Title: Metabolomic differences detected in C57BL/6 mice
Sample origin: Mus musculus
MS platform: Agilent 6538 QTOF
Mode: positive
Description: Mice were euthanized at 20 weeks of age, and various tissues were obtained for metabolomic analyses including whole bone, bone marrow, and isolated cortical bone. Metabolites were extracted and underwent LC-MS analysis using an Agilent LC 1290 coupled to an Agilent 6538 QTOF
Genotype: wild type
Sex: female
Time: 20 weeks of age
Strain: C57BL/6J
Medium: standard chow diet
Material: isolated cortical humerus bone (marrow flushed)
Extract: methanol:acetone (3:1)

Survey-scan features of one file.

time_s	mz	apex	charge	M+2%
62	258.275	7.4e4	1	-
62	103.952	7.0e4	-	-
62	150.123	6.9e4	-	-
62	103.074	4.7e4	-	-
62	138.097	4.2e4	-	-
62	214.248	3.7e4	-	-
62	105.951	3.2e4	-	-
62	223.150	2.6e4	1	-
62	771.439	2.4e4	1	-
62	603.404	1.8e4	-	-
62	393.219	1.5e4	1	-
62	389.243	1.4e4	-	-
62	203.001	1.4e4	-	-
62	261.105	1.3e4	-	-
62	331.204	1.3e4	-	-
62	867.362	1.3e4	-	-
62	176.141	1.2e4	-	-
62	621.538	1.2e4	-	-
62	377.227	1.1e4	-	-
62	226.152	1.1e4	-	-
62	164.139	1.1e4	-	-
62	197.109	1.0e4	-	-
62	229.138	1.0e4	-	-
62	286.305	1.0e4	-	-
62	212.140	9.4e3	-	-
62	549.201	9.3e3	-	-
62	353.223	8.8e3	-	-
62	909.345	8.8e3	-	-
62	128.140	8.6e3	-	-
62	296.181	8.3e3	-	-
62	240.176	8.1e3	-	-
62	590.226	7.9e3	-	-
62	487.514	7.9e3	-	-
62	600.460	7.6e3	-	-
63	289.155	1.3e6	1	2
63	124.086	3.5e5	1	-
63	453.164	1.1e5	1	12
63	100.109	4.6e4	-	-
63	148.110	3.0e4	1	-
63	267.175	3.0e4	-	-
63	162.123	3.0e4	-	-
63	735.330	2.3e4	1	-
63	676.493	2.2e4	1	-
63	505.172	2.0e4	1	-
63	170.114	1.8e4	-	-
63	495.146	1.7e4	-	-
63	147.100	1.3e4	-	-
63	187.088	1.3e4	-	-
63	301.122	1.2e4	-	-
63	632.467	1.2e4	1	-
63	152.102	8.2e3	-	-
63	242.277	7.7e3	-	-
63	497.145	7.1e3	-	-
64	669.410	2.2e6	1	8
64	136.110	1.7e5	-	-
64	284.203	3.2e4	1	-
64	305.130	2.5e4	1	-
64	135.001	2.0e4	-	-
64	176.025	1.3e4	-	-
64	721.514	1.2e4	-	-
64	647.432	7.8e3	-	-
66	664.453	7.1e5	1	9
66	122.095	4.9e5	1	-
66	685.386	3.9e5	1	14
66	321.123	4.9e4	1	-
66	333.144	3.4e4	-	-
66	720.515	2.9e4	1	-
66	688.385	1.6e4	-	-
66	273.126	1.6e4	-	-
66	121.086	1.3e4	-	-
66	544.411	7.3e3	-	-
67	337.123	2.1e4	1	-
67	815.470	1.3e4	-	-
69	102.127	1.7e5	-	-
69	537.463	8.7e3	-	-
69	588.436	8.7e3	-	-
70	628.336	2.5e5	1	8
70	231.117	7.0e4	1	-
70	107.070	6.9e3	-	-
71	713.437	1.1e6	1	9
71	729.410	3.1e5	1	16
71	709.486	2.0e5	1	5
71	764.539	1.4e4	1	-
71	287.059	1.2e4	-	-
71	534.387	7.8e3	-	-
73	377.173	2.5e4	1	-
74	581.363	5.2e5	-	-
75	600.332	9.1e3	-	-
75	688.513	7.7e3	-	-
77	604.438	8.2e5	1	8
77	243.117	3.7e4	1	-
77	556.437	7.5e3	-	-
78	298.220	1.3e4	-	-
79	648.459	1.4e6	1	8
79	780.536	6.1e5	1	11
79	773.440	1.3e5	-	-
79	356.256	6.4e4	1	4
79	622.431	2.9e4	-	-
79	108.077	2.3e4	-	-
79	775.434	2.1e4	-	-
79	267.056	1.4e4	-	-
79	600.460	9.9e3	1	-
79	750.487	8.8e3	1	-
79	662.473	7.0e3	-	-
81	444.272	2.6e4	1	-
81	400.250	2.2e4	1	-
81	311.198	1.1e4	-	-
81	794.522	8.5e3	1	-
81	555.085	8.1e3	1	-
81	297.086	8.0e3	-	-
81	732.542	7.5e3	1	-
82	275.107	2.8e4	-	-
82	174.010	1.5e4	-	-
82	303.135	1.5e4	1	-
82	326.210	8.5e3	-	-
82	706.497	8.0e3	-	-
84	692.488	1.2e6	1	9
84	669.518	3.7e4	-	-
84	341.113	9.6e3	-	-
84	192.020	8.1e3	-	-
84	685.496	7.2e3	-	-
84	142.082	7.1e3	-	-
85	214.136	1.5e6	1	1
85	664.453	5.3e5	1	9
85	333.182	5.4e4	1	-
85	289.036	4.9e4	1	-
85	114.088	1.4e4	-	-
85	158.149	1.2e4	-	-
85	287.059	1.1e4	-	-
85	644.488	1.0e4	1	-
85	184.094	1.0e4	-	-
86	262.196	2.8e4	-	-
86	194.161	2.1e4	-	-
86	342.205	1.3e4	1	-
86	463.244	1.2e4	1	-
86	117.109	9.4e3	-	-
86	370.235	8.6e3	1	-
86	278.225	7.0e3	-	-
88	824.562	2.3e5	1	12
88	116.102	7.9e4	-	-
88	319.132	4.3e4	1	-
88	284.179	3.7e4	1	-
88	488.298	1.7e4	1	-
88	421.196	1.6e4	-	-
88	347.164	1.0e4	-	-
89	708.485	4.7e5	1	11
89	385.137	9.7e3	-	-
90	736.510	6.8e5	1	10
90	729.410	2.8e5	1	16
90	713.549	3.2e4	1	-
90	157.140	1.2e4	-	-
90	130.120	9.3e3	-	-
92	465.222	1.5e4	1	-
93	473.276	7.6e3	-	-
93	204.118	7.4e3	-	-
94	195.117	1.5e4	-	-
96	120.101	3.2e4	-	-
96	386.230	1.2e4	1	-
96	391.188	9.8e3	-	-
97	363.155	2.9e4	-	-
97	173.076	2.7e4	-	-
97	219.106	1.1e4	-	-
99	532.323	8.3e3	1	-
100	757.458	6.2e5	1	10
100	752.509	3.6e5	1	11
100	773.440	2.1e5	1	19
101	861.487	5.5e4	1	20
103	840.558	6.6e4	-	-
105	217.103	7.0e5	1	-
107	509.252	1.3e4	-	-
107	435.215	8.1e3	-	-
109	160.127	2.3e4	-	-
109	478.313	2.0e4	-	-
111	796.533	2.0e5	1	13
111	817.457	1.1e5	1	19
111	825.561	5.3e4	-	-
112	801.487	4.7e5	1	12
112	102.088	2.7e5	-	-
115	753.492	1.0e4	-	-
118	239.142	6.3e4	-	-
118	284.203	6.1e4	1	-
118	203.011	3.0e4	-	-
118	905.510	1.9e4	1	24
118	277.100	1.3e4	1	-
118	429.163	8.7e3	-	-
118	240.149	8.5e3	-	-
118	133.084	8.3e3	-	-
118	430.259	7.6e3	1	-
119	407.182	3.7e4	1	6
119	912.615	3.0e4	1	19
119	197.001	2.4e4	1	-
120	218.982	1.7e4	-	-
120	553.275	1.3e4	1	-
122	868.586	8.5e4	1	15
122	841.556	3.4e4	1	9
123	845.516	4.0e5	1	13
123	434.250	4.6e4	2	-
123	913.501	7.4e3	1	-
124	261.128	2.3e6	1	2
124	797.515	1.0e4	-	-
